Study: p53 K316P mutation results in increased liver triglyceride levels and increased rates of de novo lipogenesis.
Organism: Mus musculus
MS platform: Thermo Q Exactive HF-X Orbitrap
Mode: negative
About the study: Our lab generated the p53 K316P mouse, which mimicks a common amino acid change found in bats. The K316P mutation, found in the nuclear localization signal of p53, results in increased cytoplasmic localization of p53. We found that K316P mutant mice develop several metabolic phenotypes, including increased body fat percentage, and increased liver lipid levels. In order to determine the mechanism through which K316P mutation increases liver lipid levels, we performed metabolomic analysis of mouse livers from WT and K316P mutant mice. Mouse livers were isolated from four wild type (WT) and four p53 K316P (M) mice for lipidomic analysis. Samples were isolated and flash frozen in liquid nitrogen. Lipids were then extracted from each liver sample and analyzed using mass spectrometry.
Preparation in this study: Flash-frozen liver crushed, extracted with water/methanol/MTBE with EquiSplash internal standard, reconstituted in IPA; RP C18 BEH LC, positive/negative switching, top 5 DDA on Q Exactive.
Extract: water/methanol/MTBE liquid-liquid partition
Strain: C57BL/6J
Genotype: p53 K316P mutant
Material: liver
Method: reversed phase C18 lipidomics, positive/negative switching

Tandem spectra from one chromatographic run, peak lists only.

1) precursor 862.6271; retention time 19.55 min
- '213.014','100'
- '302.236','92'
- '60.999','76'
- '301.766','42'
- '576.784','36'
- '268.147','36'
- '96.995','35'
- '153.004','34'
- '68.034','33'
- '634.633','33'

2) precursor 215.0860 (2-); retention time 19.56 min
- '125.872','100'
- '122.893','76'
- '186.897','68'
- '194.987','60'
- '166.991','43'
- '61.003','35'
- '157.861','34'
- '166.008','22'
- '195.006','20'
- '112.007','18'

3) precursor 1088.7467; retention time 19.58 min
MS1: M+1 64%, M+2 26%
- '197.128','100'
- '155.082','63'
- '143.118','61'
- '893.621','47'
- '186.123','37'
- '141.066','26'
- '195.034','26'
- '87.979','24'

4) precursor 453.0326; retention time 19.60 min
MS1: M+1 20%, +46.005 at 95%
- '453.034','100'
- '213.014','56'
- '143.010','21'
- '302.234','12'
- '61.001','11'
- '333.077','8'
- '406.758','7'
- '405.948','7'

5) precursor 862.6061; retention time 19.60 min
- '60.998','100'
- '621.018','48'
- '213.015','45'
- '703.664','44'
- '829.163','43'
- '455.052','43'
- '140.175','43'
- '199.067','39'
- '80.111','36'

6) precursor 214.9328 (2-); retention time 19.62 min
- '125.873','100'
- '194.987','84'
- '122.893','82'
- '186.898','76'
- '218.933','70'
- '166.992','51'
- '157.862','47'
- '195.006','39'
- '60.646','30'
- '103.443','26'

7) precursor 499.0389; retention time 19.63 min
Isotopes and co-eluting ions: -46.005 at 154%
- '453.032','100'
- '213.014','29'
- '183.186','18'
- '352.084','15'
- '57.085','13'

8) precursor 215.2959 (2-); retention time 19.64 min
- '125.872','100'
- '122.893','71'
- '186.897','59'
- '194.987','45'
- '218.918','40'
- '157.862','30'
- '184.513','19'
- '128.995','19'
- '166.991','19'
- '153.127','15'

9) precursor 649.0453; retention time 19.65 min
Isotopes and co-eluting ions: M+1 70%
- '649.046','100'
- '60.999','20'
- '435.022','15'
- '515.388','13'
- '202.919','12'

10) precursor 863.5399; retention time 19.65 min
- '217.441','100'
- '213.014','73'
- '186.412','37'
- '330.918','35'
- '252.427','30'
- '182.483','30'
- '96.236','29'
- '258.556','28'

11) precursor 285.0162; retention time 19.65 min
- '257.022','100'
- '264.989','16'
- '244.982','13'
- '216.989','10'
- '244.954','9'
- '213.052','9'
- '69.897','8'

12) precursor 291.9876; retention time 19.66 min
- '228.025','100'
- '291.987','97'

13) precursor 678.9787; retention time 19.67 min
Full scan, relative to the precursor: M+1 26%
- '166.992','100'
- '60.998','57'
- '260.561','26'
- '347.039','24'
- '167.702','23'
- '68.210','22'
- '61.560','21'

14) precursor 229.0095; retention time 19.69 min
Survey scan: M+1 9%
- '229.009','100'

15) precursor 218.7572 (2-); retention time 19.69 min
- '198.982','100'
- '89.023','70'
- '170.988','53'
- '190.990','52'
- '199.000','46'
- '60.649','41'
- '110.464','34'
- '73.860','32'
- '205.735','30'
- '100.792','28'

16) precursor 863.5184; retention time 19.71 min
- '213.014','100'
- '540.310','37'
- '386.163','32'
- '357.800','32'
- '353.010','32'
- '638.151','31'
- '70.909','30'
- '327.031','29'
- '597.495','29'
- '189.862','26'

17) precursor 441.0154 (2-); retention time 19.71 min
- '441.016','100'
- '217.024','19'
- '217.049','10'
- '60.722','9'
- '53.150','7'
- '209.596','6'
- '107.740','6'
- '135.345','6'
- '51.212','6'
- '68.627','5'

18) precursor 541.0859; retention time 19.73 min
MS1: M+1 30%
- '497.097','100'
- '213.015','38'
- '61.001','16'
- '361.183','8'
- '186.841','7'

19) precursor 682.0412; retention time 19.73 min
- '453.031','100'
- '60.998','67'
- '682.034','50'
- '213.015','50'
- '302.237','39'
- '135.073','30'

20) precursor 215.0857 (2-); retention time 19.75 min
- '125.872','100'
- '194.987','96'
- '122.893','70'
- '186.897','57'
- '61.003','52'
- '166.992','40'
- '157.861','38'
- '195.006','35'
- '111.637','31'
- '239.315','27'

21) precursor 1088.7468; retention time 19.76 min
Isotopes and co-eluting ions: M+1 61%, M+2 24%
- '197.129','100'
- '155.082','56'
- '256.205','52'
- '143.118','49'
- '144.103','45'
- '186.124','43'
- '235.898','39'
- '1088.746','38'
- '705.166','34'
- '118.976','33'

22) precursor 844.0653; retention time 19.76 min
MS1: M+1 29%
- '61.001','100'
- '60.997','88'
- '196.976','67'
- '273.923','66'
- '99.009','63'

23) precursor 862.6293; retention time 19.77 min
- '60.999','100'
- '213.014','85'
- '606.342','69'
- '229.865','68'
- '467.845','63'

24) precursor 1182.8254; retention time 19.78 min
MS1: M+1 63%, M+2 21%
- '543.763','100'
- '82.088','100'
- '356.762','93'
- '182.103','86'

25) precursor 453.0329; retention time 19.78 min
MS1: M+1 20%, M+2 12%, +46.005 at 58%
- '453.034','100'
- '213.014','57'
- '143.010','24'
- '302.191','15'
- '61.002','10'
- '314.346','9'
- '60.999','9'
- '198.904','8'
- '329.039','8'
- '167.044','7'

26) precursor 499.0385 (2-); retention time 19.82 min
- '453.033','100'
- '217.311','75'
- '60.708','26'
- '51.215','24'
- '260.742','23'
- '213.015','20'
- '52.640','20'
- '147.815','19'
- '50.158','19'
- '286.779','18'

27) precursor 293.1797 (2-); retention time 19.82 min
- '293.179','100'
- '96.959','49'
- '229.029','7'
- '217.145','6'
- '60.715','4'
- '193.158','3'
- '92.994','3'
- '252.989','3'
- '154.828','2'

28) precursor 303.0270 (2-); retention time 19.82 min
- '257.021','100'
- '61.007','17'
- '216.988','16'
- '61.004','15'
- '282.982','13'
- '86.162','12'
- '254.987','11'
- '211.388','10'

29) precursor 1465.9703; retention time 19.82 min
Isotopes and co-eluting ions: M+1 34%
- '218.939','100'
- '218.917','66'
- '412.859','61'
- '126.855','61'
- '337.700','56'
- '449.479','50'

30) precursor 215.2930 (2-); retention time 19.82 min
- '125.872','100'
- '122.893','65'
- '186.897','58'
- '194.987','48'
- '157.862','34'
- '218.925','33'
- '166.992','26'
- '128.995','26'
- '54.252','22'
- '63.705','20'

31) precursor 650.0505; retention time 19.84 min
- '650.050','100'
- '60.996','72'
- '453.362','59'
- '282.182','58'
- '157.932','55'
- '213.012','54'
- '104.872','51'

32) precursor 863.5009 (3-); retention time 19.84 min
- '435.023','100'

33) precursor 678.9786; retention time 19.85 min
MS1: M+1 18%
- '166.992','100'
- '209.791','21'
- '56.919','21'
- '109.956','19'

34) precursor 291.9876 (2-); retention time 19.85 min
- '228.025','100'
- '291.987','98'
- '217.432','10'
- '228.051','5'

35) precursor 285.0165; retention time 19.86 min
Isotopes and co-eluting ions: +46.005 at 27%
- '257.022','100'
- '214.940','64'
- '60.956','16'
- '264.989','12'
- '244.983','11'
- '226.193','9'
- '216.989','8'

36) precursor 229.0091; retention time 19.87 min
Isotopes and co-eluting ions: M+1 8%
- '229.009','100'

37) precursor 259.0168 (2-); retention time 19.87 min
- '259.017','100'
- '213.014','28'
- '143.011','9'
- '239.012','6'
- '217.937','3'
- '163.016','2'
- '211.016','2'
- '192.989','2'
- '221.841','2'
- '60.678','1'

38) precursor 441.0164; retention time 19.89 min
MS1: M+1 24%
- '441.016','100'
- '302.230','8'
- '96.959','5'
- '246.134','5'
- '357.794','5'
- '104.061','4'
- '106.014','4'

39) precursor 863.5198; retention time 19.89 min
- '217.035','100'
- '213.015','51'
- '488.300','25'
- '526.304','23'
- '479.470','23'

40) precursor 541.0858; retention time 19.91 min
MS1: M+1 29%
- '497.094','100'
- '213.014','70'
- '61.000','27'
- '302.191','18'
- '90.903','13'
- '289.799','12'
- '72.104','12'
- '333.908','12'

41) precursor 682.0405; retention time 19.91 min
- '60.997','100'
- '453.034','93'
- '213.012','52'
- '682.038','51'
- '428.846','50'
- '327.106','49'

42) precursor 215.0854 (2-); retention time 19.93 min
- '122.893','100'
- '125.872','98'
- '194.986','89'
- '61.003','78'
- '166.992','75'
- '186.897','75'
- '128.995','48'
- '157.862','37'
- '66.132','35'
- '208.079','33'

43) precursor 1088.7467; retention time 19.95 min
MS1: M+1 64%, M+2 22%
- '197.129','100'
- '302.237','65'
- '155.081','63'
- '143.118','53'
- '893.633','49'
- '989.902','35'
- '186.124','33'
- '402.781','30'
- '705.145','29'
- '864.296','29'

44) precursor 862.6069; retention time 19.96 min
- '213.013','100'
- '531.757','75'
- '95.896','73'
- '100.915','68'

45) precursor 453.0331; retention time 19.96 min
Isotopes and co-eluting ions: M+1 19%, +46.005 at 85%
- '453.034','100'
- '213.014','54'
- '143.010','26'
- '61.000','17'
- '302.192','14'
- '61.003','14'
- '109.123','8'
- '94.117','7'
- '123.892','7'

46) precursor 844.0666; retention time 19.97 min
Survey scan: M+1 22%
- '61.001','100'
- '703.204','71'
- '425.082','57'
- '115.935','48'
- '64.953','48'
- '586.683','48'
- '87.022','41'

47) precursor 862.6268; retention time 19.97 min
- '213.014','100'
- '435.022','27'
- '367.016','18'
- '347.011','15'
- '193.008','11'
- '387.022','10'
- '434.029','9'
- '60.996','5'
- '682.046','5'
- '257.005','4'

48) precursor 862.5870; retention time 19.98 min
- '213.015','100'
- '60.996','83'
- '778.699','48'
- '269.913','46'

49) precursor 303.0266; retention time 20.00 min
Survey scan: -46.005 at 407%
- '257.022','100'
- '262.994','18'
- '282.980','16'
- '237.297','13'
- '79.956','13'
- '176.942','13'
- '101.006','12'
- '50.940','11'

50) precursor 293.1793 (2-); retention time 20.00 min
- '293.179','100'
- '96.959','49'
- '215.296','13'
- '229.028','5'
- '193.160','4'
- '60.876','3'
- '252.987','2'
- '242.987','2'
- '302.229','2'

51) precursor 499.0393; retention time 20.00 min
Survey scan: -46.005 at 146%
- '453.032','100'
- '308.807','24'
- '441.710','24'
- '338.803','23'
- '213.013','23'
- '214.978','23'
- '393.367','21'
- '400.130','20'
- '288.822','19'
- '67.945','18'
